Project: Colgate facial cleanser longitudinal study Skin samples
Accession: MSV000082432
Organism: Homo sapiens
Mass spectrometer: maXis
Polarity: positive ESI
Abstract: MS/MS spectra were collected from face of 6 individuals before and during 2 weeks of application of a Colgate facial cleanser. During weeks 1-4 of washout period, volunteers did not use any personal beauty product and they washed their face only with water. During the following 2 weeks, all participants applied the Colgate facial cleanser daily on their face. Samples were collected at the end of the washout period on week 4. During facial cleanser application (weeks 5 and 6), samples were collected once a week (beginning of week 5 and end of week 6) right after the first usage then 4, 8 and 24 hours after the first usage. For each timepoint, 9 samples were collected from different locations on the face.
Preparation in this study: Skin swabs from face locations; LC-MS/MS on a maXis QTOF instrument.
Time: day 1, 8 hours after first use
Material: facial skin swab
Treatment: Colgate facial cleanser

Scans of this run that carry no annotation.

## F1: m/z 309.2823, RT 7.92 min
strong (>30%): 97.1029 291.2699
medium (5-30%): 84.0894 97.0620 101.0578 112.1202 129.0929 167.1122 179.0730 181.1574 199.1741 203.1980 221.1777 221.2048 225.1840 273.2558 280.0823 292.2768

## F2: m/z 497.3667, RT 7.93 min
strong (>30%): 381.2778 497.3616
medium (5-30%): 107.0846 151.1149 165.0784 203.1790 223.0895 263.1689 323.2712 355.2684 382.2869 438.3066 439.3302 480.2441 481.3359 495.1995 495.3425 495.4678

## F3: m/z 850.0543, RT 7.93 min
strong (>30%): 808.0170 850.0605
medium (5-30%): 115.1288 276.2075 365.1371 441.2625 446.3066 474.3607 543.9655 563.9757 583.9905 655.9904 676.0012 790.0798 809.0284 846.5886 847.5104 847.5897

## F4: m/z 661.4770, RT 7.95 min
strong (>30%): 661.4869
medium (5-30%): 99.0432 113.0642 118.1004 135.0716 139.1101 171.1339 183.0991 311.2475 313.2447 317.1628 333.1746 337.1173 503.3147 658.4135 658.4582 659.4301 659.4714

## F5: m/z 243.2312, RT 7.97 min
strong (>30%): 117.0759 163.1080 179.1062 183.1734 215.2024 216.1387 216.2016 225.1105 225.1454 233.2233
medium (5-30%): 127.1044 209.2009

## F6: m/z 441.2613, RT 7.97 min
strong (>30%): 441.2579
medium (5-30%): 109.1022 110.0944 118.0858 141.0946 151.1462 169.1220 175.1185 181.1268 197.1315 213.1484 245.2199 296.2441 315.2630 397.3384 439.3083 439.3343 439.4024

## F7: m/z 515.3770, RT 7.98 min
strong (>30%): 91.0506 98.0606 173.1319 184.0890 197.1145 205.1324 211.0835 217.1607 218.2068 247.1638 311.2917 313.2814 354.3018 395.3326 512.4048 513.3591
medium (5-30%): 143.0715 256.1881

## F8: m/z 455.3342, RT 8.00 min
strong (>30%): 455.3341
medium (5-30%): 117.0882 123.1127 135.1157 149.1394 159.1164 160.1289 165.1257 183.1188 193.0828 205.1335 219.0565 267.1176 295.1897 300.2395 394.3623 402.3537 453.3415

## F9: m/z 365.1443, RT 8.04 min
strong (>30%): 115.0771 175.0828 243.1052 307.1483 363.1723 363.2151 363.2822
medium (5-30%): 149.0215 163.0772 164.0845 168.1067 249.1549 249.2247 251.1130 251.1746 253.2028 319.1837 334.3482

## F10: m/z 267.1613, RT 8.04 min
strong (>30%): 267.1584
medium (5-30%): 95.0844 97.0941 109.0672 109.0984 111.0060 113.1284 151.1536 165.0945 165.1600 180.0682 209.1300 249.1081 249.1605 249.2454 249.2657 265.1382

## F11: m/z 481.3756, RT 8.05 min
strong (>30%): 479.3269
medium (5-30%): 133.0893 163.1115 179.0990 181.0873 195.1086 197.0705 205.1201 232.1707 239.1655 243.1758 298.0872 353.1573 357.2065 419.3531 463.4195 478.2188 479.2465

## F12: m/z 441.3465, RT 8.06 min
strong (>30%): 441.3457
medium (5-30%): 135.0699 185.1207 209.0387 439.4999
weak (<5%): 111.1155 123.0544 147.1243 165.0830 174.1001 209.1434 223.0841 238.1033 267.1123 271.0941 385.3184 395.3567 439.3226

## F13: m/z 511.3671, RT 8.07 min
strong (>30%): 175.1445 189.1655 191.1880 203.1794 204.1850 249.1921 391.3315 451.3436 451.3839
medium (5-30%): 177.1638 201.1683 217.1916 227.1844 229.1958 247.1632 275.2003 282.2239 452.3616

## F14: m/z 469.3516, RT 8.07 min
strong (>30%): 119.0872 175.1146 175.1549 189.1643 191.1831 198.0726 201.1604 203.1790 206.1997 247.1620 317.2584 405.3639 409.3593 439.3614 451.3561 467.2453 467.2750
medium (5-30%): 265.2175

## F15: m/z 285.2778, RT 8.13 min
strong (>30%): 95.0867 101.0607 111.1169 129.0892 136.1216 167.1504 195.0955 209.1617 248.1307 251.1869 283.2740

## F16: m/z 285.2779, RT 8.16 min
strong (>30%): 175.0544 189.1225 285.2764
medium (5-30%): 247.2364 268.2270 269.1372 269.2453 270.0233

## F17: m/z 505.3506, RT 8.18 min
strong (>30%): 125.1072 133.0956 157.0859 195.1062 245.2302 250.2237 268.2406 279.1608 284.2635 284.9868 298.2765 307.2156 327.2166 459.3338 461.2808 488.4394 503.2947 503.5093

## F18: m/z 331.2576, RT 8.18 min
strong (>30%): 105.0761 155.0831 169.1086 171.1095 174.9779 189.1398 207.1118 217.1905 229.1906 233.1469 238.1774 240.2517 259.1205 291.2077 294.1505 313.2455 329.1753 329.2197

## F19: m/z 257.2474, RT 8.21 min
strong (>30%): 229.2162
medium (5-30%): 83.0490 85.0997 98.1080 103.0704 110.1046 117.0965 123.1248 143.1059 147.1202 154.1242 181.1631 185.1605 192.1890 209.1777 212.8795 230.1423 230.2275

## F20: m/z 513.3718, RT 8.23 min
strong (>30%): 121.0653 155.1127 167.0818 175.1330 220.1384 225.1168 229.1673 230.2320 236.1622 257.2506 258.2619 270.2701 278.1458 284.2304 301.3186 317.2016 494.4698 495.4757

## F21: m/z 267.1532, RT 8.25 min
strong (>30%): 85.0996 193.0966 213.1882 228.1092 237.2213 249.1518 250.1362

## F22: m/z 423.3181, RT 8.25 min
strong (>30%): 117.0402 133.1126 177.1706 178.0713 180.9959 189.1649 197.0845 210.1197 230.1623 237.1187 254.1790 255.2321 256.2411 273.2620 318.3349 379.1416 421.2377 421.3595

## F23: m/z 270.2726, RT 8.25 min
strong (>30%): 81.0684 113.0613 127.1206 193.1440 237.2272 247.2207 253.1531 253.2276 265.1389
medium (5-30%): 251.2502

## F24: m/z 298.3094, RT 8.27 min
strong (>30%): 298.3057
medium (5-30%): 85.0961 121.1112 127.1349 141.1727 164.1848 175.1674 229.2086 230.2119 230.2354 239.1661 254.7115 257.2297 257.2669 258.2281 258.2599 269.1663 279.2159

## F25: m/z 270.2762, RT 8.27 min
strong (>30%): 270.2741
medium (5-30%): 115.0780 147.1146 149.1151 193.1282 193.1606 235.1948 237.1047 251.2310 255.1148

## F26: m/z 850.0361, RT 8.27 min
strong (>30%): 808.0026
medium (5-30%): 93.0689 184.0797 207.0988 209.1113 219.1711 303.1333 324.1021 421.1834 451.9612 503.9241 552.0074 563.9542 675.9430 808.0809 809.0289 847.5099 847.5767

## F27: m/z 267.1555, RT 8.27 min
strong (>30%): 93.0659 135.1196 167.1750 249.1457 265.1342
medium (5-30%): 137.0564 249.8702

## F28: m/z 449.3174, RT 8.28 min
strong (>30%): 143.0667 164.0428 203.1907 249.2152 255.2025 265.2534 267.2917 269.1864 323.2852 394.3540 413.4126 414.4163 429.3452 447.3065 447.3484 447.3957

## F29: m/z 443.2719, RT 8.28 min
strong (>30%): 443.2760
medium (5-30%): 95.0893 121.0941 128.0286 143.0488 143.0900 150.1301 171.1149 177.1614 227.2082 229.1981 239.1862 245.1786 305.1245 309.1829 409.3586 427.2873 427.3677

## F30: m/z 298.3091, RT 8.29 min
strong (>30%): 257.2449 298.3051
medium (5-30%): 179.0948 229.2031 229.2183 230.2124 247.2166 258.2425
weak (<5%): 109.1166 173.1508 184.0640 256.2664 283.0425

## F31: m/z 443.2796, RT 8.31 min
strong (>30%): 443.2827
medium (5-30%): 130.0904 423.3713 425.3959 427.3743 441.3058 441.3626
weak (<5%): 136.1004 159.1118 167.1064 191.1221 249.1620 257.1559 287.1554 440.3448 441.2141 441.2494 441.4293

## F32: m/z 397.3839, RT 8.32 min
strong (>30%): 85.0971 109.1034 147.1338 151.1525 155.1429 159.1164 161.1320 165.1231 175.1512 202.1761 203.1701 229.2141 233.2632 235.2279 243.1984 261.2635 289.2709 354.9777

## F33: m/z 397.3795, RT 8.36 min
strong (>30%): 397.3773
medium (5-30%): 109.0940 121.0988 137.0786 149.1289 151.1426 160.1183 161.1359 164.1574 193.1981 195.1363 229.1903 233.1241 257.2295 299.1620 299.2697 395.2362 395.2641

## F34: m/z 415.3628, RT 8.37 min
strong (>30%): 415.3624
medium (5-30%): 109.1014 159.1274 175.1033 201.1524 217.1303 237.1371 285.0651 377.3330 379.3300 379.3634 397.3257 397.3416 398.4198 399.4395 413.2326 413.3090
weak (<5%): 159.1098

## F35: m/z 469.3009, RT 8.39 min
strong (>30%): 95.0826 139.1022 151.1506 177.1376 177.2107 192.9642 211.1316 236.1239 237.1449 259.2255 267.1600 387.4207 422.4062 425.4805 466.3535 467.3094 467.3601 467.4055

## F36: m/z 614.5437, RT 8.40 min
strong (>30%): 117.0917 167.1155 267.9790 280.2413 291.1791 299.1623 317.1997 317.2386 340.2967 358.3025 361.2033 367.2276 427.3397 558.0062 580.5377 596.4955 596.5393 611.5463

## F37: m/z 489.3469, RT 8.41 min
strong (>30%): 233.1215
medium (5-30%): 100.1077 135.1157 142.0968 147.1165 161.0945 166.1751 211.1358 234.1249 235.1449 255.1268 274.2254 356.1643 395.2160 443.3881 452.2632 487.2161 487.3580

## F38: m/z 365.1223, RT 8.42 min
strong (>30%): 123.0876 127.1026 147.9968 173.0963 183.0991 225.1710 237.1168 243.1059 247.1251 249.1278 253.1431 307.2359 321.2402 348.2784 349.3539 363.1464 363.1766 363.3062

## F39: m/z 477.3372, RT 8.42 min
strong (>30%): 117.0821 158.1206 161.1273 165.1252 167.0991 202.1163 231.2232 277.1235 277.8464 301.2742 337.1307 360.1267 417.3513 418.3705 419.2192 462.2415 475.2927 475.3652

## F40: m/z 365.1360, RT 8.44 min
strong (>30%): 122.0838 171.1183 187.1503 203.1859 235.1405 244.1189 249.1713 262.1966 277.2093 307.2358 325.1008 332.2324 334.2997 349.3917 363.1956 363.2385 363.2949
medium (5-30%): 251.7815

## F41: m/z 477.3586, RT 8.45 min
strong (>30%): 137.0776 185.1073 193.1677 223.1123 231.1903 233.0772 253.0401 265.1161 268.9636 274.2523 307.1897 327.2121 362.1425 420.2542 426.4167 444.4943 475.3127 475.3665

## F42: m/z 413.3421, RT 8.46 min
strong (>30%): 159.1343 177.1091 201.1727 213.1760 395.2839 395.3401 395.3852 395.4166 396.4292 411.4314 413.3372
medium (5-30%): 161.1480 173.1524 173.1822 191.1598 255.1887 396.2999 397.4214

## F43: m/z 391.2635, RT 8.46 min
strong (>30%): 149.0145
medium (5-30%): 107.1171 113.1078 149.0667 150.0112 150.0618 159.0809 167.0216 167.0436 167.0714 211.1319 213.1345 251.1615 279.0958 279.1848 281.0417 282.0999 389.2284

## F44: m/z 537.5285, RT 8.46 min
strong (>30%): 281.2808 281.2933 282.2401 282.2646 282.3210 283.2760 495.2936 537.5304
medium (5-30%): 115.1114 175.1327 266.1357 283.2360 299.2609 299.3062 299.3287 495.2238 495.3477 495.4707

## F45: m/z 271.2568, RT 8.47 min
strong (>30%): 95.0759 243.2017 243.2419 243.2837
medium (5-30%): 93.0735 97.0904 98.1036 111.1096 149.1364 150.1071 158.1294 177.2081 193.2191 199.2133 223.2664 229.1893 244.2528 261.2348

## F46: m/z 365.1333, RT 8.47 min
strong (>30%): 149.0405 173.1298 207.1297 235.1057 235.1616 264.1495 305.2692 347.2179 363.1663 363.2698
medium (5-30%): 111.0889 210.1427 263.1022 264.2513 363.2214 363.3250

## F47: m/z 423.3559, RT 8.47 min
strong (>30%): 121.1040 145.0991 159.1157 165.1403 175.1582 177.1395 189.1588 191.1331 191.1969 203.1775 205.1778 213.1443 231.1540 265.2487 285.2049 327.2590 405.3390 421.2682

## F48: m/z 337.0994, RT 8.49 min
strong (>30%): 149.1306 205.1997 219.2122 223.1928 226.2064 281.1300 293.0964 321.3216 335.1645 335.2074
medium (5-30%): 100.0692 109.0963 135.1399 170.1403 184.1417 185.1427 273.1839 277.1135

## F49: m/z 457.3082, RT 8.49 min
strong (>30%): 154.0894 184.0741 185.1152 200.1427 205.1144 209.1454 249.2177 263.1364 364.2433 395.3812 411.0768 411.2833 413.2354 441.4607 455.1518 455.2430 455.2826 455.3769

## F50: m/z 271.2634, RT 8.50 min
strong (>30%): 243.2475 261.2415
medium (5-30%): 82.9318 93.0749 113.0651 151.1071 153.1771 173.1469 181.1670 190.1606 190.9180 205.1767 212.2171 221.0072 244.2258 244.2500 245.1470 254.2565

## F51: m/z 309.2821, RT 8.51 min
strong (>30%): 83.0900 97.0993 107.0897 125.0996 149.1316 165.1679 175.1575 181.1627 245.2261 246.2324 263.2316 291.2706 307.1576 307.1820
medium (5-30%): 157.1198 167.1432 207.1937 270.3221

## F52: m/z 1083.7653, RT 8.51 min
strong (>30%): 109.1005 116.1100 250.1865 262.2129 346.1696 389.2581 499.2263 503.3877 606.1799 617.4510 763.5801 764.5720 912.6603 931.6045 1019.6815 1079.8090 1080.7145 1081.7122

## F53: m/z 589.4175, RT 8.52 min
strong (>30%): 589.4136
medium (5-30%): 133.0861 149.0894 178.1086 219.1072 227.1999 233.0880 263.1329 305.2373 333.1584 339.2241 412.3570 431.3246 433.3209 568.4689 570.3257 587.4239 587.5870

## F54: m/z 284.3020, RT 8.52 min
strong (>30%): 84.0890 95.0863 98.1068 139.1539 161.1313 237.2289 266.3096 267.2822 267.3116 282.3042

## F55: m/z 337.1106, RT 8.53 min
strong (>30%): 100.0898 193.0933 193.1632 207.2171 223.1044 239.1493 240.2266 251.0939 252.1436 278.2048 282.2928 284.3169 293.2321 320.3456 321.3414 335.1723 335.2019 335.2320

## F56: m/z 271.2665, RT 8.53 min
strong (>30%): 213.1234 243.2265 243.2439
medium (5-30%): 95.0952 161.1228 165.1424 227.1257 229.2384 244.2408 247.1887 252.1519 261.2261 263.2524 269.1271

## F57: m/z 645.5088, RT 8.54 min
strong (>30%): 645.5077
medium (5-30%): 101.0532 111.0395 165.1431 195.1285 203.1253 226.0184 277.2289 336.1967 345.1503 347.2256 349.2405 362.2159 365.2127 505.3900 643.2067 643.3514 643.5707

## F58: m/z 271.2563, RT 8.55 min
strong (>30%): 243.2211 243.2600 244.2252 271.2582
medium (5-30%): 95.0791 103.0985 121.1085 143.1183 145.1366 163.1102 207.1898 223.2565 243.3030 244.3067 252.2549 261.2265 261.2828 269.2288

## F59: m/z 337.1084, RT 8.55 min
strong (>30%): 337.1051
medium (5-30%): 107.0632 181.1528
weak (<5%): 97.0895 107.0919 111.1122 135.1111 169.0375 179.1440 211.1837 213.2239 247.2832 254.1466 289.1662 304.2988 335.1463 335.1893 335.2248

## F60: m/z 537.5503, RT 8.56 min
strong (>30%): 282.2928
medium (5-30%): 141.1205 173.1220 173.1694 201.1665 243.2320 271.2755 275.2158 279.1629 281.1435 281.2261 281.3144 283.2968 291.2307 299.2998 403.2975 535.4047 535.4814

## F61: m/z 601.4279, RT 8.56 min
strong (>30%): 99.1323 101.0550 109.1155 134.0995 264.0685 315.1865 345.1936 345.2225 481.2990 579.5479 599.4245 599.4734 599.4999 599.5563
medium (5-30%): 121.1217 258.1892 336.2714 412.4167

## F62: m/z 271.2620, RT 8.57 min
strong (>30%): 243.2260
medium (5-30%): 89.0650 103.0837 109.1099 113.0642 157.1293 163.1493 195.0898 213.1674 217.2230 243.1763 244.1768 244.2307 244.2617 261.2174 261.2473 261.2761 262.2320

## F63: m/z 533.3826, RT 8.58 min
strong (>30%): 533.3815
medium (5-30%): 117.0872 133.0792 149.0999 159.1088 163.1043 175.1225 178.9519 181.0959 183.0974 249.1282 261.1576 288.2527 289.2153 516.4689 517.4808 531.3981 531.4216

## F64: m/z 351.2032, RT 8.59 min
strong (>30%): 109.0261 123.0465 221.0951 239.1070 277.1125 289.2602 291.1295 291.1730 315.3003 317.2138 349.1534 349.2032 349.2784
medium (5-30%): 335.1298 335.2132 345.9618

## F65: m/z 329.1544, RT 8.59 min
strong (>30%): 329.1559
medium (5-30%): 109.0721 137.0564 174.0547 175.1411 182.9797 187.0120 197.0721 239.0865 277.2200 282.2809 327.1913
weak (<5%): 327.1413

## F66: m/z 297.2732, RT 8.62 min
strong (>30%): 93.0627 97.0562 109.1092 111.0720 121.1151 181.1499 233.2157 233.2310 251.1839 251.2186 263.1573 283.0225 295.1353 295.1693 295.2086 295.3035
medium (5-30%): 183.0343 266.9979

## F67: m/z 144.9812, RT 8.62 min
strong (>30%): 121.9705
medium (5-30%): 103.9588
weak (<5%): 124.0954 124.1231

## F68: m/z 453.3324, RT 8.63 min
strong (>30%): 98.9837 113.0592 165.1252 179.1052 179.1436 187.1549 209.0797 237.1503 250.2601 252.2170 279.1133 282.3118 349.1815 349.3536 382.2217 414.3501 433.4123 437.3581

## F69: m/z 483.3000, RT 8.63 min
strong (>30%): 483.3025
medium (5-30%): 111.0417 164.0874 165.1236 183.1724 189.0967 209.1448 227.1800 233.1430 271.1431 281.1510 299.0309 311.1605 367.2138 407.2149 420.2766 481.2588 481.4302

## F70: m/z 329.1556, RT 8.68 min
strong (>30%): 329.1604
medium (5-30%): 99.0441 159.1414 164.8767 165.1195 180.0734 245.1346 282.2112 311.1736 313.3438 327.1333 327.1757 327.2275 327.3037

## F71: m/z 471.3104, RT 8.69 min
strong (>30%): 95.0884 97.0732 163.1558 183.1487 185.1340 189.1613 198.0801 200.1509 215.1250 231.0190 243.1719 288.2685 339.1407 398.3344 412.3721 453.3685 469.2554 469.3726

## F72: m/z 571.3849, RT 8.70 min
strong (>30%): 115.1153 117.0944 173.1539 175.1330 231.1985 233.1758
medium (5-30%): 81.0329 99.0803 101.1021 115.0781 118.1003 214.1549 232.1961 249.2217 291.2116 307.2507 429.2872 485.3580

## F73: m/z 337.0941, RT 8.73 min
strong (>30%): 337.0986
medium (5-30%): 81.0718 95.0982 97.0937 100.0781 101.0651 129.1044 183.0755 203.1243 205.1870 221.1259 294.1819 296.3203 299.1441 301.2179 321.2632 335.1636 335.1870

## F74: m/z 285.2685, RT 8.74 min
strong (>30%): 257.2585 258.2452 285.2722
medium (5-30%): 97.1039 170.1620 186.1884 207.1323 215.2075 240.2227 249.1985 251.1136 257.2309 257.2865 258.2681 275.2215 275.2877 276.2283 283.1347
